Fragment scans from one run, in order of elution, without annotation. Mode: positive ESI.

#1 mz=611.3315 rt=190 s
MZ	norm. int.
89.0599	7
133.0871	9
177.1148	6
261.1299	3
283.1728	4
327.2088	2
331.1744	2
345.1794	5
346.1869	2
349.1874	3
371.2046	2
399.0758	2
425.1971	2
437.2266	2
470.2611	2
600.3301	7
600.8431	10
608.3124	16
608.8251	9
609.3193	7
609.3593	3
611.3273	100

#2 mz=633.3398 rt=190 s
MZ	norm. int.
89.0608	4
107.0679	3
177.1118	5
211.0705	4
217.1058	3
247.0866	4
265.1805	3
331.1746	3
343.1630	7
349.1839	5
365.1340	3
393.2055	4
437.2261	4
439.5367	3
622.3424	9
622.8549	3
623.3393	4
623.8450	5
630.3317	19
630.8343	20
631.3377	4
633.3386	100

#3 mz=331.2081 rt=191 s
MZ	norm. int.
83.0471	3
105.0326	13
107.0485	3
119.0550	3
125.0564	3
137.0640	3
147.0838	4
149.0608	35
150.0638	6
181.1340	3
197.0128	4
230.0658	6
235.1191	3
251.0781	3
257.1481	3
301.1089	3
313.0295	3
313.0928	4
314.8354	3
329.1454	5
329.1951	6
331.2076	100

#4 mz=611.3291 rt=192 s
MZ	norm. int.
89.0595	8
131.0734	2
133.0869	8
177.1124	7
199.0966	3
239.1515	4
243.1223	3
283.1735	3
309.1999	4
345.1764	3
383.1693	2
417.0782	3
437.7514	3
471.2864	3
589.8500	2
600.3375	16
600.8449	6
602.3352	2
608.3183	20
608.8226	16
609.3195	6
611.3282	100

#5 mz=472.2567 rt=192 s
MZ	norm. int.
89.0617	3
105.0328	3
133.0863	7
140.0649	2
149.0606	3
166.0892	5
188.1039	4
196.0865	3
207.9744	3
226.0841	3
230.0607	2
232.1320	5
233.0777	10
233.1141	3
245.0947	3
261.1136	3
265.1398	7
276.1534	6
304.1136	3
332.1342	2
470.2718	5
472.2575	100

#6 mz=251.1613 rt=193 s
MZ	norm. int.
108.0824	4
116.0751	5
121.0777	6
173.9881	8
181.1194	5
189.8438	4
204.1495	7
215.0248	3
235.1672	5
241.0363	3
251.1615	100

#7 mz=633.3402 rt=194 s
MZ	norm. int.
89.0607	3
99.0441	1
133.0853	5
177.1130	2
343.1244	1
343.1669	2
344.1752	4
349.1815	2
375.1957	2
437.2519	2
459.2552	2
525.2862	2
622.3470	12
622.8510	8
623.3494	4
623.8419	2
630.3313	21
630.8348	16
631.3362	5
631.7546	2
631.8323	3
633.3384	100

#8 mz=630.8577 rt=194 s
MZ	norm. int.
89.0609	66
133.0808	51
195.1184	16
221.1399	19
277.0952	19
283.1710	29
305.0642	19
307.1840	21
335.1852	16
349.1900	21
393.2096	28
421.1759	16
437.2337	29
463.2534	16
542.7780	17
611.3572	19
619.8703	25
622.3514	95
622.8522	100
623.3306	16
623.8680	17
628.3020	19

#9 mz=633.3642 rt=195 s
MZ	norm. int.
89.0598	68
133.0876	100
137.0650	14
155.0650	15
175.0989	17
177.1079	24
181.0511	11
239.1111	12
287.1504	17
305.1555	12
323.1847	15
366.1458	16
401.1358	11
481.2589	14
492.7887	14
545.7247	12
609.3165	15
622.3456	25
622.8541	13
630.3292	50
630.8349	33
631.3345	22

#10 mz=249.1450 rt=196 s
MZ	norm. int.
94.0658	8
105.0337	20
115.0087	5
117.0491	9
124.0874	7
131.0011	5
149.1083	6
151.9735	6
165.0540	5
197.0726	5
201.0984	6
201.1260	6
202.9982	4
205.0917	7
209.0658	5
220.0967	11
223.0790	5
224.0191	6
226.0294	5
236.0523	6
247.0801	5
249.1455	100

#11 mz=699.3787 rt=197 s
MZ	norm. int.
89.0591	8
133.0874	7
177.1111	5
305.1648	6
338.0994	6
349.7089	7
393.2035	8
469.9211	5
487.5289	7
525.2882	10
527.1745	6
548.6857	5
629.6675	6
666.3618	5
688.3649	10
688.4083	8
688.8477	7
696.3686	24
696.8716	23
697.3729	10
697.4122	12
699.3762	100

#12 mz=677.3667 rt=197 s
MZ	norm. int.
89.0593	8
133.0854	11
207.0552	2
305.1579	4
337.1041	9
338.1068	2
339.1143	2
349.1805	2
365.1364	10
366.1308	4
393.2068	3
437.2418	3
481.2607	4
548.3004	2
644.3582	3
666.3852	9
666.8751	4
667.3903	3
674.3580	16
674.8608	13
675.3731	9
677.3674	100

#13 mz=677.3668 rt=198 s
MZ	norm. int.
89.0607	7
133.0855	10
177.1123	5
221.1446	4
337.1036	14
350.1931	4
363.0945	4
365.1366	38
366.1354	4
371.2334	3
377.1374	3
393.2055	3
437.2350	3
569.3138	3
666.3776	13
666.8734	4
667.8824	4
674.3633	13
674.8751	15
675.2266	4
675.3802	7
677.3676	100

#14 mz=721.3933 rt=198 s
MZ	norm. int.
133.0844	11
177.1104	5
225.0418	6
241.1267	5
263.1017	6
303.0828	5
327.1750	4
349.1836	5
386.2124	4
393.2119	9
407.0744	7
525.2869	7
531.1846	6
574.6648	4
699.3875	4
710.4081	16
710.8959	13
718.3870	15
718.9063	25
719.3049	5
719.3835	8
721.3961	100

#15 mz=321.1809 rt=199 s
MZ	norm. int.
107.0504	11
108.0810	30
126.0910	44
136.0760	34
148.0763	7
150.0921	75
151.0956	12
168.1015	100
169.1035	8
178.0870	49
179.0899	7
196.0972	39
197.1010	6
233.1601	7
261.1624	9
275.1758	14
283.1346	6
293.1888	29
303.1702	76
304.1684	7
319.1350	6
321.1831	68

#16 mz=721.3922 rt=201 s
MZ	norm. int.
89.0592	6
133.0872	7
177.0946	2
177.1125	3
181.0497	5
182.0544	2
265.1333	2
331.1944	2
332.1499	2
337.1022	2
343.0995	4
389.1872	3
525.2849	2
710.4059	13
710.9014	7
711.3839	2
712.4083	3
718.3820	16
718.8926	14
718.9126	15
719.4113	6
721.3941	100

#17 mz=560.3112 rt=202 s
MZ	norm. int.
89.0593	2
107.0723	2
133.0848	9
166.0901	2
177.1189	6
188.1012	5
210.1104	4
225.0428	2
254.1395	3
259.0887	2
317.1487	2
337.1035	6
381.1360	2
405.0831	2
421.0682	2
439.1693	2
549.3177	4
549.8189	3
557.2999	8
557.8251	6
558.3285	8
560.3105	100

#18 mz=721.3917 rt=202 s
MZ	norm. int.
89.0624	4
133.0862	8
205.0865	3
261.1183	4
349.1871	6
393.2090	4
472.2020	4
473.2315	3
481.2585	5
525.2888	6
598.2982	4
625.3852	4
657.1721	4
663.2078	5
689.4957	3
710.3992	12
710.9012	11
718.3900	4
718.8903	9
719.3806	11
719.8758	6
721.3923	100

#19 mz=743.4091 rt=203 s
MZ	norm. int.
89.0576	4
123.0820	3
133.0854	14
177.1084	4
261.1009	4
287.1536	4
397.2451	3
574.0487	5
622.9089	3
625.8726	3
688.8900	4
711.4108	4
732.3512	3
732.4085	26
732.9091	4
733.4205	7
736.3503	4
740.2297	6
740.4008	26
740.8998	16
741.4261	11
743.4094	100

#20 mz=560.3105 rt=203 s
MZ	norm. int.
133.0871	5
188.0962	6
195.0453	6
200.0355	5
232.1274	5
284.1757	8
305.1402	5
335.1964	6
336.2147	5
337.1049	24
378.1668	5
444.0892	5
505.3214	7
514.2619	5
521.9281	5
535.7961	5
549.3208	6
557.3109	8
557.8365	6
558.3386	14
558.7911	7
560.3104	100

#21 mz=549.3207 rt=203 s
MZ	norm. int.
89.0597	4
133.0852	11
144.0779	6
155.0721	3
188.1014	8
232.1383	3
233.0787	14
234.0858	5
281.0622	11
282.9691	3
303.1770	3
335.0199	5
337.1049	100
338.1045	23
339.1071	7
341.1048	3
398.1187	3
434.9731	3
445.6700	3
463.1167	3
516.2515	3
547.6274	5

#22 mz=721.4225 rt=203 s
MZ	norm. int.
89.0591	47
111.0432	23
131.0677	28
133.0857	100
156.0749	18
177.1136	28
181.0522	39
221.1392	25
239.1423	24
241.1481	18
285.1586	24
359.1958	18
393.1997	17
395.1396	29
439.1862	26
473.2172	40
544.2919	21
598.2983	24
710.4129	39
710.8956	37
718.4054	28
718.8865	24

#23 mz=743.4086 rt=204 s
MZ	norm. int.
83.0862	4
89.0618	10
133.0853	13
198.1189	5
235.1234	4
257.0674	4
284.2749	5
285.0313	5
305.1546	6
417.2248	5
459.2413	5
459.2751	5
503.3015	5
569.6971	5
579.1714	5
604.3916	4
732.9241	5
733.4048	10
740.4026	14
740.9120	15
741.4255	17
743.4062	100

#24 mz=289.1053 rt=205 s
MZ	norm. int.
123.0777	7
139.0095	9
142.9430	6
155.1032	7
159.0807	5
160.1138	5
166.0929	6
175.9753	5
179.0718	6
184.0280	10
184.1177	13
193.0779	5
196.0984	8
210.1301	6
211.2526	9
223.1046	7
231.0634	12
233.1442	9
244.0832	6
271.1504	7
287.1215	5
289.1047	100

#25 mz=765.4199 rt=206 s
MZ	norm. int.
89.0611	7
133.0849	24
177.1152	11
316.0630	7
342.0182	7
383.1743	7
409.1928	6
469.0497	7
481.2664	8
543.1257	6
547.1826	7
607.6646	7
608.0236	7
664.2744	7
695.6376	12
701.8949	12
754.4401	15
762.9396	28
763.3908	9
763.4553	10
763.7311	7
765.4203	100

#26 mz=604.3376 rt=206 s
MZ	norm. int.
87.0451	3
89.0583	7
133.0864	4
166.0927	4
177.1228	2
181.0480	3
188.1089	2
210.1118	3
254.1390	3
289.1032	9
337.1046	6
365.1341	3
549.2912	2
593.3395	9
601.1897	3
601.2126	3
601.3353	4
601.4850	4
601.7830	2
601.8516	19
602.3600	11
604.3368	100

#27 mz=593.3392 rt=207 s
MZ	norm. int.
89.0607	12
133.0844	14
188.1044	7
210.1149	6
211.1222	5
212.1276	5
232.1306	10
239.1508	6
254.1402	6
283.1483	5
285.1588	21
286.1685	5
307.1681	11
337.1026	7
343.1649	61
344.1725	86
345.1703	13
349.1837	6
468.2480	11
469.2571	11
591.3085	18
593.3328	100

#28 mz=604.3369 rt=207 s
MZ	norm. int.
80.0579	11
89.0604	89
111.0716	11
133.0878	32
155.0997	12
177.1099	28
199.1259	17
221.1417	22
308.1577	11
316.1166	16
337.1091	23
369.2411	12
393.1926	17
402.1307	12
585.5231	13
593.8378	16
594.3479	13
601.1446	13
601.2964	13
601.8976	12
602.3445	14
604.3362	100

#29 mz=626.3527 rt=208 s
MZ	norm. int.
133.0878	10
166.0898	7
177.1105	6
188.1038	5
221.1372	5
285.1541	9
301.1674	6
309.1660	5
337.1002	5
343.1625	9
344.1721	16
345.1837	6
468.2528	28
469.2462	11
470.2575	5
593.3345	29
594.3359	9
615.3511	6
623.3464	8
623.7941	5
623.8707	20
626.3513	100

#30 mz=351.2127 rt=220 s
MZ	norm. int.
107.0669	2
118.0625	2
125.0217	2
141.0157	2
151.0939	3
173.1162	2
193.1230	2
195.0752	2
197.0108	2
209.0761	2
210.1197	2
211.1214	2
230.1178	2
293.0510	2
293.9594	2
332.1730	2
333.2065	4
333.8399	3
334.2039	2
349.1649	5
349.1976	8
351.2148	100

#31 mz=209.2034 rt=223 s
MZ	norm. int.
80.0563	8
84.9562	7
93.0668	10
93.0817	11
104.1254	7
105.0329	36
106.0364	6
111.0855	6
119.0878	7
125.0607	6
127.0772	12
133.0621	6
139.1240	9
149.0598	50
152.1250	5
163.9783	9
173.1252	5
173.1505	7
175.1440	12
191.1382	6
198.8535	6
209.2022	100

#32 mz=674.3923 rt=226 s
MZ	norm. int.
79.0586	5
109.0662	3
229.0743	3
257.1270	4
293.1626	5
337.1038	24
350.2022	4
361.1998	4
363.1835	4
365.1335	33
422.1933	6
423.9228	4
424.2212	14
435.0776	4
486.2925	4
549.3134	11
550.3147	6
550.7593	4
568.2263	4
607.3671	4
672.3633	5
674.3887	100

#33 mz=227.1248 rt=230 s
MZ	norm. int.
90.9791	10
99.0405	7
105.0318	18
105.0686	10
109.1025	9
118.9430	7
128.9491	7
149.0374	6
149.0583	10
152.0563	6
152.9898	6
163.9651	10
169.0902	8
175.1484	5
182.9935	10
191.1349	7
194.1038	5
209.1552	8
214.1243	8
225.1443	7
227.1268	100

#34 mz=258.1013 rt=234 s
MZ	norm. int.
95.0870	8
105.0332	38
115.0076	6
121.1064	7
139.0792	8
160.9912	6
163.0488	6
163.0766	29
164.0778	31
165.0776	7
177.0685	6
179.0027	12
193.0239	7
193.9873	12
197.0121	29
209.0635	6
215.0194	30
218.0655	9
224.1390	6
233.0316	9
249.1048	6
258.1033	100

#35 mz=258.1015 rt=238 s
MZ	norm. int.
105.0339	26
106.0380	4
117.0915	7
118.0921	3
133.0186	3
145.0656	4
160.9911	19
163.0741	18
164.0781	15
173.0526	4
179.0008	29
191.0645	5
197.0117	40
197.0833	28
206.0890	15
209.0652	9
215.0221	48
216.0231	4
233.0349	5
237.0422	3
240.1307	4
258.1022	100

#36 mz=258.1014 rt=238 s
MZ	norm. int.
105.0353	24
106.0388	6
112.9874	3
117.0919	5
119.0489	3
139.0756	4
160.9894	8
163.0744	29
164.0790	19
179.0005	18
191.0688	3
197.0110	31
197.0571	3
197.0810	28
206.0890	11
215.0233	62
216.0244	7
233.0334	4
238.0419	3
240.1308	8
255.0552	4
258.1013	100

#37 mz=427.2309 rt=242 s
MZ	norm. int.
75.0433	4
125.9935	4
173.1170	6
191.1414	4
197.0143	10
205.1360	5
258.1028	6
259.0457	5
261.1274	5
280.0797	5
289.1025	4
310.1210	8
340.1810	5
353.2386	4
369.1976	9
373.1898	5
385.1724	5
385.2203	4
425.1577	4
425.2126	5
425.2536	11
427.2263	100

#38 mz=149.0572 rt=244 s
MZ	norm. int.
105.0328	29
113.9681	2
120.0821	4
122.1000	2
123.1185	2
135.0492	2
135.0766	3
135.1039	10
141.9512	2
149.0593	100

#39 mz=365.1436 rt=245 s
MZ	norm. int.
89.0439	66
93.0719	80
95.0491	52
95.0820	73
123.0400	100
141.1598	55
149.0582	57
155.0327	75
163.1084	77
197.0425	55
200.9845	50
230.1783	50
231.1346	68
235.0248	77
281.1303	50
287.1457	59
290.1733	48
292.2090	68
293.9754	52
347.1321	48
363.2047	93
363.3086	48

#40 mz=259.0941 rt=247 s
MZ	norm. int.
259.0939	100

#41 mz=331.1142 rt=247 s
MZ	norm. int.
105.0327	14
106.0358	5
125.0580	7
149.0588	100
153.0901	5
155.0554	7
155.1075	5
187.1172	8
187.1526	7
207.0502	5
219.0768	7
232.1461	5
255.0697	5
262.1064	7
276.1674	4
287.1669	4
295.1920	4
297.2373	6
298.1078	5
299.9054	6
311.2256	5
315.1943	6

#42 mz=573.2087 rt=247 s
MZ	norm. int.
80.0510	3
133.1019	3
176.0913	2
194.1202	3
259.0945	39
260.0979	9
261.1080	29
262.1116	3
313.9943	3
335.1799	3
337.1053	100
338.1096	27
351.1863	3
365.1386	10
367.1666	3
373.2648	2
400.2120	3
440.0321	3
459.1346	3
465.9498	2
488.2765	3
541.4687	3

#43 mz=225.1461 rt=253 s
MZ	norm. int.
87.0699	4
101.9482	5
113.9617	3
125.0839	5
133.1036	3
140.0988	4
150.0993	5
151.1093	9
168.0211	6
183.1404	5
188.1177	4
194.1035	5
203.0186	12
209.1504	8
213.0994	8
215.0251	5
222.0297	6
225.1440	100

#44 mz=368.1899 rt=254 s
MZ	norm. int.
132.0109	40
133.0211	14
134.0062	8
134.0919	8
146.1063	9
149.0614	14
156.0952	13
167.0921	12
187.1113	10
204.0592	8
210.1210	10
229.1491	8
233.0764	10
250.1553	8
267.1227	9
285.1016	10
322.1857	22
328.1385	10
349.2854	10
352.2454	9
366.1440	100
368.1928	62

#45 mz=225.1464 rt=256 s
MZ	norm. int.
99.0427	3
113.9936	4
136.0835	3
138.0672	4
139.1110	7
150.0307	3
153.0874	3
156.0580	5
162.9974	3
173.9409	3
180.9603	4
192.1300	3
193.1039	3
194.1126	3
201.0780	5
202.1013	7
203.1132	4
207.1416	13
208.1812	4
209.1470	3
217.0001	3
225.1452	100

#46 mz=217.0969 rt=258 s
MZ	norm. int.
96.0843	4
105.0348	6
115.0550	6
132.9961	4
137.0133	4
144.9846	5
153.9761	5
155.0506	5
165.1684	6
173.0091	6
185.0981	5
195.0168	6
195.0439	6
197.0145	20
201.1282	5
204.0582	6
215.0208	6
217.0989	100

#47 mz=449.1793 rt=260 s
MZ	norm. int.
81.0726	14
120.9395	9
126.0929	10
147.0835	8
193.0584	9
229.0708	8
237.1279	9
241.1198	9
250.1069	8
307.0710	9
323.1764	11
327.1189	9
327.2752	11
351.2183	8
354.9228	9
379.3123	11
416.9564	8
430.2153	9
446.2679	11
447.2585	15
447.2941	18
449.1819	100

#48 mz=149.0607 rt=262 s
MZ	norm. int.
105.0340	28
135.1073	8
142.1178	3
149.0592	100

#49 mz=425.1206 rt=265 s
MZ	norm. int.
111.0386	27
118.0359	27
127.0789	30
130.0675	41
163.0751	100
164.0754	30
169.0159	33
176.1113	31
179.0215	37
180.9764	32
188.0826	30
221.0809	49
231.1768	40
290.1736	27
323.1681	31
339.1279	27
345.6502	27
372.0647	33
400.1149	28
409.3398	28
422.3659	30
423.2546	69

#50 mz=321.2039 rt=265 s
MZ	norm. int.
99.0803	5
135.1169	4
159.0301	5
197.0067	9
206.1164	4
215.0193	8
231.1349	6
234.0299	11
237.0460	6
251.0994	6
254.0711	8
254.8932	7
260.0931	9
266.1689	6
269.0930	6
273.1777	7
276.1424	7
305.2066	6
319.1507	17
319.1940	19
319.2480	7
321.2033	100

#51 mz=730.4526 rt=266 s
MZ	norm. int.
128.0692	5
159.0812	6
209.1224	5
217.0390	10
251.1288	6
289.2314	6
313.1966	14
348.2428	6
419.2564	6
452.2060	9
479.2753	12
480.2802	11
481.2929	10
557.0246	7
605.3704	28
606.3801	6
607.3860	8
624.9848	6
683.1523	6
718.4087	10
728.4415	16
730.4500	100

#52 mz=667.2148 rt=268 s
MZ	norm. int.
259.8652	1
298.0426	2
337.1042	45
337.2030	1
338.1109	10
339.1127	2
348.0804	1
351.1558	1
353.0541	5
353.0989	100
354.1060	16
355.1048	5
356.1156	1
421.2512	1
426.0873	1
505.0316	2
506.1212	1
511.4514	1
528.6147	1
552.2871	1
561.9797	1
606.7277	1

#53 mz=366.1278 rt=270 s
MZ	norm. int.
101.0603	38
123.0410	100
155.0993	34
163.0154	36
166.1498	34
167.0654	36
167.1061	39
195.0885	38
197.0175	56
220.0260	51
228.0338	43
237.0277	41
261.1357	46
267.1110	52
277.1426	66
296.1893	39
307.3163	66
313.0987	48
323.9149	46
340.1820	36
362.9586	38
364.1995	38

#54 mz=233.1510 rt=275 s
MZ	norm. int.
81.0342	5
133.9912	4
137.0208	5
149.0592	3
157.8081	7
166.0741	3
198.0634	8
204.0162	4
208.0717	5
209.0647	5
220.0529	5
220.7860	4
233.1516	100

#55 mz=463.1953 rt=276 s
MZ	norm. int.
105.0355	6
121.0629	9
137.0909	6
151.0419	6
210.1222	8
217.0966	6
248.1795	8
249.1478	6
277.1790	6
329.1640	7
363.2751	5
378.1317	10
381.2729	5
382.2583	6
393.2129	6
401.2336	12
417.1513	9
428.2917	6
439.1445	6
461.2094	7
461.2896	19
463.1939	100

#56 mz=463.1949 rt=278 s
MZ	norm. int.
101.0600	4
143.1064	3
147.0329	3
151.0176	3
161.0981	5
170.0820	4
205.1223	4
213.0591	3
233.0684	4
265.1089	3
268.0644	3
277.1789	4
293.2302	3
319.1584	3
347.1122	11
387.2745	3
389.9179	3
433.1717	3
458.3180	3
461.2455	7
461.2744	10
463.1974	100

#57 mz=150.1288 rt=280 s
MZ	norm. int.
105.0339	12
106.0367	7
135.1036	18
136.1081	5
148.0570	3
150.1275	100

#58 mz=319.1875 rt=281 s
MZ	norm. int.
106.9782	17
115.0530	16
145.0969	26
149.0569	30
152.0017	19
156.8930	14
158.1073	16
180.1010	51
196.0660	28
199.1142	14
234.0495	27
235.0078	16
240.0308	27
246.1185	14
249.0527	14
285.1292	14
291.1659	15
297.6925	19
302.2108	23
310.1668	16
317.2068	14
319.1864	100

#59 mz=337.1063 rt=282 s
MZ	norm. int.
138.0999	1
180.1012	1
185.1500	1
195.0826	1
215.0271	1
269.1357	5
270.1327	1
299.0987	1
299.6762	1
303.1223	1
307.9760	1
317.2117	1
318.1513	1
332.6622	1
335.0974	1
335.1719	1
335.2193	14
337.1041	100

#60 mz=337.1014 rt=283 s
MZ	norm. int.
127.0751	1
147.1215	1
151.1794	1
153.0529	1
171.1174	1
179.0922	1
183.1786	1
219.2371	1
220.0667	1
247.0844	1
269.1388	1
270.1298	1
291.1280	1
311.1886	1
317.2015	1
319.0755	1
335.2190	20
337.1049	100

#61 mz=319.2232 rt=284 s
MZ	norm. int.
99.0440	3
99.9888	3
137.0600	3
149.0552	4
150.0634	5
171.1194	3
176.1059	3
184.1350	2
205.1836	2
206.9195	3
207.0549	2
245.2272	3
253.3062	4
265.0279	3
270.0979	3
284.9941	2
298.1216	3
316.9320	3
317.1482	5
317.1699	5
317.2169	5
319.2219	100

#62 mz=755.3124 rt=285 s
MZ	norm. int.
131.0869	15
139.0284	14
149.0660	8
176.9884	7
194.1068	8
202.1566	8
253.1568	8
254.1662	10
317.0382	9
337.1552	8
339.1009	10
349.1738	7
434.1756	8
483.2910	11
523.3043	8
575.3842	10
622.1019	12
695.1327	10
695.2932	29
696.2180	10
696.2885	8
755.3176	100

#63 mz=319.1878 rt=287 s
MZ	norm. int.
95.0517	10
117.0685	4
125.0593	4
137.0593	11
157.0166	5
191.1459	6
217.1609	7
249.0839	8
255.1307	6
275.0788	9
277.1417	4
278.0824	5
287.1160	8
317.1745	12
319.1874	100

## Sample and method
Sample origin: Homo sapiens
Acquired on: maXis
Material: feces
Data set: Danone fermentation study
Tags: fecal, fermentation, fermented foods
